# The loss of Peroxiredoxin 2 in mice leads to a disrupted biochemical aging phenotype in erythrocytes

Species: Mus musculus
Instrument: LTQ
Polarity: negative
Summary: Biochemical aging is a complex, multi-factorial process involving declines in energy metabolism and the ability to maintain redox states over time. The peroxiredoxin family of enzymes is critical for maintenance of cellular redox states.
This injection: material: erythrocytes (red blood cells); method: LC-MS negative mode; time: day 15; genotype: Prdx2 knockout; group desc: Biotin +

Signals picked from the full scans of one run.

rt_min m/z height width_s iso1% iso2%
5.45 434.2 1.3e4 2 - -
5.45 689.7 1.1e4 3 - -
5.45 398.4 1.1e4 3 - -
5.45 830.4 1.1e4 5 - -
5.45 532.3 1.1e4 2 - -
5.45 369.4 1.0e4 4 - -
5.45 388.6 8.7e3 3 - -
5.45 867.9 5.6e3 3 - -
5.45 862.5 5.6e3 6 - -
5.45 802.9 4.7e3 3 - -
5.45 535.4 1.0e4 2 - -
5.45 677.8 9.4e3 6 - -
5.45 691.5 7.2e3 6 - -
5.45 197.1 6.7e3 9 - -
5.45 694.0 6.6e3 2 - -
5.45 619.5 6.2e3 2 - -
5.45 216.3 5.2e3 6 - -
5.45 849.3 3.8e3 4 - -
5.46 652.0 1.1e4 3 - -
5.46 774.7 8.2e3 3 - -
5.46 551.5 6.1e3 5 - -
5.46 302.2 1.5e4 2 - -
5.46 454.4 1.4e4 3 - -
5.46 444.1 1.0e4 2 - -
5.46 356.5 9.8e3 5 - -
5.46 555.6 9.8e3 3 - -
5.46 415.2 9.0e3 4 - -
5.46 424.9 8.1e3 4 - -
5.46 635.4 7.2e3 3 - -
5.46 571.7 6.8e3 3 - -
5.46 572.5 5.8e3 2 - -
5.46 594.3 5.7e3 7 - -
5.46 430.3 5.6e3 2 - -
5.46 776.6 4.9e3 8 - -
5.47 542.4 1.5e4 1 - -
5.47 522.3 1.4e4 1 - -
5.47 111.2 1.1e4 1 - -
5.47 543.3 9.0e3 1 - -
5.47 638.7 8.5e3 6 44 -
5.47 680.3 8.2e3 3 - -
5.47 595.2 8.1e3 2 - -
5.47 924.9 3.2e3 2 - -
5.48 191.4 1.2e4 8 - -
5.48 520.5 1.0e4 4 - -
5.48 314.4 1.0e4 6 - -
5.48 903.6 8.9e3 4 - -
5.48 870.9 8.1e3 2 - -
5.48 100.3 7.2e3 10 - -
5.48 889.5 6.9e3 3 - -
5.48 202.3 5.8e3 3 - -
5.48 665.3 5.6e3 4 - -
5.48 577.5 4.2e3 7 - -
5.48 601.1 1.6e4 2 - -
5.48 468.6 1.5e4 2 - -
5.48 837.5 1.5e4 2 - -
5.48 425.5 1.3e4 8 - -
5.48 861.2 1.2e4 4 - -
5.48 508.9 1.1e4 2 - -
5.48 433.5 1.1e4 5 - -
5.48 602.3 1.1e4 3 50 -
5.48 322.4 1.0e4 4 - -
5.48 140.3 9.4e3 3 - -
5.48 661.6 9.4e3 8 - -
5.48 773.8 9.1e3 3 - -
5.48 763.8 8.4e3 2 - -
5.48 751.5 8.0e3 3 - -
5.48 435.3 7.6e3 8 - -
5.48 611.6 7.2e3 5 - -
5.48 176.2 7.1e3 25 - -
5.48 470.5 6.4e3 3 - -
5.48 732.6 6.2e3 11 - -
5.48 644.3 6.1e3 3 - -
5.48 523.8 3.1e3 3 - -
5.49 230.2 1.2e4 6 - -
5.49 168.2 1.1e4 11 - -
5.49 724.4 1.1e4 9 - -
5.49 750.4 9.9e3 2 - -
5.49 868.3 9.2e3 9 - -
5.49 210.2 8.4e3 4 - -
5.49 237.3 8.1e3 2 - -
5.49 423.6 6.3e3 5 - -
5.49 775.7 6.2e3 5 - -
5.49 672.7 5.6e3 3 - -
5.49 641.0 5.2e3 3 - -
5.50 876.6 1.1e4 7 - -
5.50 448.5 1.0e4 6 - -
5.50 722.6 6.9e3 3 - -
5.50 574.3 6.0e3 4 - -
5.50 362.2 5.5e3 6 - -
5.50 687.6 3.8e3 2 - -
5.50 420.4 1.5e4 5 - -
5.50 506.6 1.3e4 6 - -
5.50 564.5 7.4e3 6 - -
5.50 272.4 7.2e3 6 - -
5.50 580.4 7.1e3 3 - -
5.50 696.3 6.8e3 3 - -
5.50 572.2 4.9e3 2 - -
5.51 461.3 1.3e4 5 - -
5.51 189.3 1.2e4 3 - -
5.51 372.3 1.1e4 3 - -
5.51 376.3 8.1e3 2 - -
5.51 667.7 7.3e3 3 - -
5.51 591.4 7.2e3 5 - -
5.51 495.4 6.0e3 3 - -
5.51 675.6 5.8e3 9 - -
5.51 628.0 5.8e3 4 - -
5.51 337.3 5.7e3 3 - -
5.51 627.2 5.6e3 3 - -
5.51 787.0 4.2e3 4 - -
5.51 869.2 3.3e3 3 - -
5.52 356.3 1.3e4 1 - -
5.52 363.4 1.3e4 5 - -
5.52 632.7 1.2e4 3 - -
5.52 355.3 9.8e3 3 - -
5.52 289.2 9.6e3 4 - -
5.52 507.5 8.7e3 8 - -
5.52 484.9 5.4e3 3 - -
5.52 737.7 5.1e3 1 - -
5.52 604.3 4.7e3 5 - -
5.52 220.2 4.7e3 6 - -
5.52 498.8 4.6e3 3 - -
5.52 614.3 4.2e3 5 - -
5.52 780.5 4.1e3 3 - -
5.52 634.7 1.2e4 5 - -
5.52 741.5 9.7e3 2 - -
5.52 170.2 9.3e3 5 - -
5.52 550.8 8.7e3 3 - -
5.52 386.2 8.0e3 3 - -
5.52 804.4 7.8e3 6 - -
5.52 691.9 6.7e3 5 - -
5.52 585.5 4.7e3 4 - -
5.52 478.7 4.5e3 2 - -
5.52 641.5 3.6e3 3 - -
5.52 583.4 3.5e3 3 - -
5.52 765.5 3.5e3 3 - -
5.53 856.4 1.4e4 1 - -
5.53 847.4 1.1e4 5 - -
5.53 116.2 9.5e3 6 - -
5.53 264.3 9.5e3 1 - -
5.53 385.1 8.9e3 2 - -
5.53 679.9 7.3e3 4 - -
5.53 674.8 7.2e3 3 - -
5.53 218.1 6.2e3 5 - -
5.53 430.3 5.3e3 3 - -
5.53 892.2 4.0e3 3 - -
5.54 645.7 1.3e4 13 - -
5.54 694.7 1.0e4 4 - -
5.54 398.3 1.0e4 4 - -
5.54 881.9 1.0e4 5 - -
5.54 399.1 1.0e4 5 - -
5.54 391.3 8.9e3 2 - -
5.54 709.5 7.1e3 5 - -
5.54 838.5 7.0e3 5 - -
5.54 456.5 7.0e3 6 - -
5.54 263.2 5.3e3 4 - -
5.54 712.7 4.7e3 6 - -
5.54 697.4 4.6e3 4 - -
5.54 142.2 4.1e3 5 - -
5.54 573.3 3.3e3 2 - -
5.54 348.3 1.5e4 2 - -
5.54 231.2 1.4e4 8 - -
5.54 327.3 1.2e4 4 - -
5.54 885.8 1.0e4 3 - -
5.54 862.4 9.7e3 4 - -
5.54 212.2 9.3e3 8 - -
5.54 358.5 8.4e3 6 - -
5.54 622.5 7.8e3 3 - -
5.54 534.6 7.7e3 2 - -
5.54 681.5 7.3e3 5 65 -
5.54 658.5 3.8e3 8 - -
5.55 323.1 1.5e4 2 - -
5.55 467.2 8.7e3 3 - -
5.55 774.7 8.6e3 11 - -
5.55 418.6 7.4e3 3 - -
5.55 888.0 7.4e3 2 - -
5.55 360.3 6.3e3 5 - -
5.55 521.5 5.1e3 5 - -
5.55 601.6 4.3e3 3 - -
5.55 427.0 1.3e4 2 - -
5.55 618.3 9.8e3 5 - -
5.55 424.4 7.8e3 5 - -
5.55 667.4 7.5e3 3 - -
5.55 539.6 7.1e3 6 - -
5.55 871.5 7.1e3 8 - -
5.55 705.5 6.7e3 3 - -
5.55 132.2 6.6e3 6 - -
5.55 522.6 6.6e3 3 - -
5.55 203.1 4.1e3 6 - -
5.55 449.5 3.8e3 3 - -
5.56 860.5 1.5e4 5 62 -
5.56 422.5 9.3e3 4 - -
5.56 806.2 8.8e3 3 57 -
5.56 869.3 8.1e3 2 - -
5.56 695.7 7.0e3 4 - -
5.56 455.5 6.1e3 2 - -
5.56 265.3 4.8e3 3 - -
5.56 238.4 4.8e3 3 - -
5.56 140.3 4.4e3 5 - -
5.56 435.2 2.6e3 2 - -
5.57 208.2 1.2e4 4 - -
